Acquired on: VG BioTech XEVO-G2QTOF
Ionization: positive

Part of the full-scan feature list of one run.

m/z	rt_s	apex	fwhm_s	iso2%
186.957	14	7.7e2	4	-
146.166	42	3.2e3	3	-
143.997	43	1.0e3	4	-
184.962	43	1.1e3	3	-
132.998	43	1.1e3	4	20
151.036	43	4.2e3	4	17
199.943	43	9.5e2	2	-
224.991	44	2.1e3	4	-
225.988	44	2.0e3	4	-
242.000	44	1.1e3	3	-
110.009	44	1.7e4	4	-
182.964	44	2.9e3	3	-
183.964	44	1.0e3	3	-
328.897	44	8.8e2	2	-
398.907	44	7.9e2	2	-
216.952	44	2.1e3	4	-
201.975	44	1.6e3	3	-
426.903	44	1.3e3	3	-
223.990	44	6.1e3	3	-
312.922	44	1.4e3	4	-
198.941	44	5.1e3	3	-
202.972	44	1.8e3	4	-
152.037	44	9.0e2	4	-
111.010	44	3.4e3	4	-
112.007	44	3.2e3	4	-
114.988	44	1.7e3	4	-
442.879	44	1.3e3	2	-
128.019	44	6.4e3	4	-
214.919	44	2.1e3	4	-
200.974	44	5.1e3	3	-
268.951	44	8.8e2	1	-
382.929	44	8.5e2	2	-
129.021	45	1.2e3	4	-
200.938	45	7.8e2	3	-
131.129	45	6.2e3	6	-
125.987	45	4.0e3	4	-
239.968	45	1.8e3	3	-
130.018	45	1.2e3	4	-
156.014	45	7.4e2	4	-
114.103	45	3.7e3	3	-
133.095	46	7.4e2	1	-
116.070	46	2.5e3	2	-
115.087	46	8.3e2	1	-
130.086	46	7.2e2	2	-
133.098	46	9.6e2	2	-
321.867	47	7.6e2	2	-
322.865	47	1.8e3	2	16
236.905	47	1.1e3	2	-
320.867	47	4.2e3	2	-
406.950	47	1.2e3	1	35
422.929	47	7.1e2	1	-
336.845	47	2.3e3	1	-
488.789	48	1.3e3	2	-
292.971	48	1.1e3	2	-
376.932	48	1.3e3	2	-
223.026	48	1.1e3	3	-
209.010	48	2.5e3	3	-
628.815	48	1.0e3	2	41
964.536	49	8.0e2	1	-
796.621	49	7.1e2	2	-
628.698	49	8.6e2	1	-
206.887	49	1.9e4	3	25
458.771	49	7.2e3	2	-
546.727	49	1.2e3	2	-
290.848	49	2.0e4	3	32
122.925	49	1.2e4	3	15
460.769	49	3.4e3	2	-
794.617	49	1.5e3	1	-
710.653	49	1.3e3	2	-
880.584	49	7.1e2	1	-
542.732	49	8.4e3	2	-
626.692	49	1.7e3	2	48
294.845	49	7.6e2	3	-
544.730	49	4.7e3	2	-
878.578	49	1.1e3	2	-
962.546	49	7.5e2	1	-
189.160	50	1.3e3	4	-
672.836	50	1.1e3	1	-
586.876	50	2.0e3	1	-
670.838	50	1.6e3	1	-
588.881	50	7.7e2	1	-
418.954	50	5.0e3	1	-
588.874	50	9.6e2	1	-
334.993	50	4.8e3	1	-
420.952	50	1.6e3	1	-
502.913	50	1.3e3	1	-
601.771	50	7.2e2	1	-
632.659	50	7.1e2	1	-
336.991	50	9.8e2	2	-
251.032	50	2.0e4	2	17
349.885	50	9.5e2	1	-
380.774	50	7.5e2	1	-
292.935	50	1.4e3	1	-
209.011	50	7.3e2	1	-
214.851	51	1.1e3	3	-
212.851	51	4.3e3	3	-
181.962	51	3.3e3	1	-
421.040	51	9.2e2	1	-
306.951	51	1.3e3	1	-
463.098	51	9.0e2	1	-
394.029	51	8.2e2	1	-
208.973	51	4.5e3	2	17
252.032	51	1.4e3	1	-
435.055	51	1.2e3	1	-
324.965	51	7.1e2	1	-
213.076	51	1.4e4	2	9
222.989	51	9.1e3	1	18
196.049	51	2.8e3	2	-
392.999	51	8.6e2	1	-
407.014	51	7.1e2	1	-
387.188	51	7.0e2	1	-
296.067	51	2.8e3	1	-
349.231	51	1.3e3	1	-
175.119	52	6.2e4	2	1
243.184	52	9.5e2	1	-
116.071	52	9.0e2	2	-
222.030	52	1.2e3	1	-
185.033	52	4.3e3	2	9
158.093	52	1.7e3	2	-
349.009	52	1.0e3	1	-
167.022	52	9.7e2	2	-
323.944	52	8.8e2	1	-
130.050	52	1.3e4	2	-
147.077	52	7.7e3	1	-
104.107	52	6.8e3	3	-
310.830	52	8.4e2	2	-
133.061	52	8.1e2	3	-
184.074	52	1.6e3	2	-
139.915	52	9.9e2	2	-
258.112	53	1.9e3	2	-
174.896	53	1.7e3	2	-
240.867	53	9.1e2	1	-
139.918	53	9.0e2	1	-
252.975	53	1.2e3	3	-
148.061	54	1.8e3	3	-
212.849	54	1.0e3	1	-
159.077	54	1.1e3	2	-
258.111	55	1.1e3	2	-
271.976	56	1.9e3	1	-
265.115	56	1.2e3	1	-
467.034	56	1.1e3	1	-
265.112	57	1.1e3	1	-
662.089	57	9.0e2	1	29
235.022	57	2.3e3	1	-
343.117	57	1.1e3	2	-
429.077	57	5.1e3	1	19
819.191	57	9.6e2	1	43
234.021	57	2.2e4	2	17
624.134	57	1.4e3	1	-
370.172	57	1.4e3	1	-
586.177	57	9.3e2	1	-
342.134	57	2.4e3	2	-
196.064	57	5.6e4	3	6
391.121	57	2.0e4	2	14
191.101	57	7.5e2	0	-
311.128	58	1.2e4	2	8
263.089	58	1.2e3	2	-
327.125	58	8.1e2	1	-
407.115	58	1.3e3	2	-
633.113	58	8.8e2	2	-
116.071	58	1.1e4	3	-
212.060	58	2.5e3	3	-
553.118	58	9.3e2	1	-
175.108	58	7.6e2	1	-
358.100	58	9.1e3	3	14
182.031	58	1.5e3	2	-
513.971	58	8.3e2	1	-
382.038	58	9.1e2	2	-
244.094	58	7.3e2	1	-
553.156	59	2.5e3	2	-
344.083	59	1.4e3	2	-
396.055	59	4.2e3	3	28
476.011	59	2.3e3	3	24
177.040	59	1.4e3	2	-
198.043	59	1.0e3	3	-
197.049	59	9.9e2	2	-
381.080	59	2.8e3	3	-
302.135	59	1.1e3	1	-
612.166	59	8.0e2	2	-
513.963	59	7.7e2	1	-
196.045	59	3.7e3	3	-
141.018	59	1.1e3	3	-
332.134	60	1.0e3	2	-
250.014	60	7.2e2	4	-
313.144	60	7.1e2	1	13
197.066	60	1.2e3	4	-
263.017	61	9.3e2	9	-
118.086	61	1.2e3	5	-
308.092	64	7.1e3	16	-
346.047	64	9.6e2	3	-
179.049	64	9.2e2	7	-
309.091	64	8.3e2	1	-
263.089	67	8.9e2	5	-
263.089	69	7.0e2	4	-
309.095	71	8.8e2	5	-
196.064	75	8.6e2	3	-
118.086	78	1.7e3	3	-
212.059	79	2.2e3	4	-
196.065	80	6.9e2	3	-
182.031	83	1.6e3	2	-
344.086	83	9.8e2	1	18
302.136	83	1.4e3	2	-
169.037	87	2.2e3	5	-
175.121	90	7.4e2	1	-
179.049	92	3.1e3	7	-
308.093	92	2.1e4	8	-
233.060	92	1.1e3	5	-
309.096	93	3.4e3	6	-
162.022	93	1.0e3	6	-
310.091	93	2.1e3	3	-
310.087	94	1.3e3	1	-
141.959	95	1.1e3	11	-
175.120	96	8.1e2	8	-
158.962	98	9.1e2	18	-
196.047	104	1.8e4	3	10
146.064	104	1.7e3	2	-
360.097	104	1.6e3	2	-
411.011	104	7.8e2	4	-
438.057	104	7.8e2	1	-
129.037	104	7.5e2	2	-
795.147	104	1.8e3	2	25
396.055	104	1.3e3	3	-
308.091	104	8.3e2	4	-
358.099	105	1.2e4	2	-
128.053	105	1.1e3	3	-
132.048	105	9.3e2	2	-
325.076	105	7.4e2	2	-
438.053	105	7.3e2	2	-
130.032	105	7.1e2	3	-
130.050	106	8.9e2	5	-
332.134	106	3.2e3	3	-
358.097	108	8.8e2	2	-
165.055	109	3.8e3	3	-
136.076	109	1.9e3	3	-
424.067	109	7.5e2	2	-
182.082	109	8.1e3	3	-
127.039	109	9.6e2	3	-
145.050	110	1.3e3	3	-
163.060	110	8.1e2	3	-
470.109	110	1.6e3	3	12
231.087	110	7.6e2	2	-
241.156	111	8.3e2	7	-
121.065	112	1.7e3	2	-
133.105	114	1.2e3	3	-
160.079	116	7.6e2	2	-
210.063	116	1.7e3	3	-
372.116	116	1.2e3	3	-
132.102	118	1.7e4	3	-
314.188	121	7.1e2	1	-
180.089	121	2.3e3	2	-
342.141	121	7.3e2	2	-
314.184	122	1.1e3	1	-
254.162	123	8.8e2	3	-
253.129	125	1.1e3	3	-
124.039	125	1.1e3	3	-
145.050	125	7.6e2	2	-
291.083	125	1.3e3	2	-
306.102	126	3.5e3	3	-
146.060	128	7.9e2	2	-
286.140	131	9.9e2	4	-
226.072	132	3.2e3	3	-
209.045	133	9.6e2	3	-
210.077	133	3.0e3	2	-
164.071	133	1.0e3	2	-
146.064	134	2.1e3	3	-
138.055	137	1.2e3	2	-
291.085	138	8.7e2	2	-
454.165	140	8.1e2	0	-
166.087	141	3.2e4	3	-
120.081	141	1.9e4	3	-
149.060	141	1.3e3	2	-
485.213	141	2.9e3	3	-
121.084	141	1.8e3	3	-
131.049	142	1.5e3	3	-
240.051	143	7.0e3	3	-
384.115	143	1.2e3	2	-
158.081	145	3.4e3	5	-
112.075	146	7.3e2	3	-
365.191	146	9.0e2	5	-
358.090	147	1.7e3	8	-
127.039	147	1.3e3	2	-
312.129	147	8.4e2	3	-
333.060	147	1.3e3	3	-
231.051	147	1.4e3	2	-
225.077	148	9.5e2	2	-
220.119	149	3.3e3	2	-
206.046	149	1.2e3	2	-
225.078	152	9.4e2	2	-
192.143	153	2.1e3	2	-
400.145	156	7.1e2	3	-
188.112	156	8.4e2	1	-
392.101	156	7.8e2	2	-
188.111	156	8.8e2	2	-
238.094	157	1.0e3	3	-
158.962	168	1.8e3	22	-
188.071	170	1.2e4	2	-
205.098	170	5.7e3	2	-
182.048	171	7.1e2	3	-
342.105	171	5.2e3	3	13
114.037	171	1.1e3	3	-
395.016	171	1.1e3	4	-
132.048	171	2.8e3	3	-
536.127	171	1.1e3	2	-
180.052	172	6.9e3	3	-
324.094	172	2.7e3	3	-
374.077	172	7.0e2	1	-
162.041	172	3.2e3	3	-
404.156	181	1.1e3	2	-
425.086	181	1.2e3	2	-
208.069	182	1.1e3	3	-
225.077	182	3.3e3	2	3
252.110	182	6.3e3	3	9
202.127	182	3.9e3	2	-
184.115	182	7.5e2	1	-
414.162	183	3.4e3	3	-
415.164	183	7.7e2	1	-
208.063	184	1.6e3	3	-
207.063	184	1.1e4	5	-
369.113	184	3.1e3	3	-
130.065	184	2.4e3	3	-
757.220	186	4.0e3	3	-
611.163	186	1.5e3	4	-
449.108	186	1.1e3	2	-
758.225	186	1.6e3	2	8
353.133	191	9.9e2	1	-
369.113	194	9.9e2	1	-
369.118	195	8.2e2	2	-
595.165	195	5.1e3	3	11
440.150	195	7.8e2	2	-
741.223	195	1.2e4	3	12
207.066	196	2.8e3	3	-
353.134	196	2.4e3	3	-
433.113	196	4.3e3	3	-
374.123	198	9.3e2	2	-
186.956	199	7.2e2	6	-
773.215	200	2.2e3	3	-
440.040	201	1.3e3	4	-
404.158	202	7.6e2	3	-
425.085	202	2.7e3	3	-
224.069	202	1.5e3	3	-
664.108	202	7.3e2	3	-
207.066	202	3.5e4	3	1
441.048	202	8.5e2	2	-
757.218	202	8.2e2	2	-
225.077	202	1.3e4	3	2
432.185	202	1.2e3	3	-
387.129	202	8.5e2	2	-
404.153	202	7.1e2	2	-
386.122	203	1.2e3	3	-
175.039	203	1.8e3	3	-
538.192	205	1.8e3	2	-
194.067	205	9.8e2	2	-
189.127	206	7.4e2	2	-
207.139	206	1.4e3	2	-
182.064	206	8.0e2	2	-
193.127	206	1.9e3	3	-
449.108	207	2.3e3	3	8
611.162	207	9.7e3	3	-
613.166	207	7.7e2	2	-
209.155	208	1.2e3	2	-
404.155	208	1.0e3	2	-
425.087	208	1.0e3	1	-
208.070	209	1.1e3	2	-
160.076	210	3.6e3	2	-
399.123	210	3.3e3	3	-
237.071	210	5.0e3	3	-
238.074	210	9.1e2	2	-
400.125	211	7.6e2	3	-
354.121	212	1.3e3	3	-
233.085	213	1.5e3	2	-
354.117	213	1.1e3	1	-
757.220	213	5.6e3	3	15
433.112	213	7.2e2	2	-
189.129	213	7.0e2	3	-
209.156	213	1.1e3	1	-
207.139	213	7.0e3	3	-
225.149	213	1.0e3	1	-
191.144	213	1.1e3	3	-
432.261	213	8.8e2	2	-
209.153	213	1.4e3	2	-
387.202	214	9.0e2	2	-
208.142	214	1.2e3	2	-
425.157	214	1.1e3	2	-
225.150	214	9.6e2	1	-
425.159	215	8.2e2	1	-
186.957	217	7.1e2	7	-
207.066	218	3.5e3	3	-
209.154	218	8.5e2	1	-
354.119	219	2.5e3	3	-
353.172	219	9.5e2	2	-
160.076	219	2.2e3	2	-
353.172	220	9.2e2	1	-
209.155	220	1.5e3	3	-
235.182	220	4.8e4	3	-
595.168	221	2.0e4	3	-
433.114	221	5.5e3	3	5
237.187	221	8.2e2	3	-
596.171	221	6.5e3	3	-
172.098	222	3.4e3	3	-
186.957	222	7.5e2	6	-
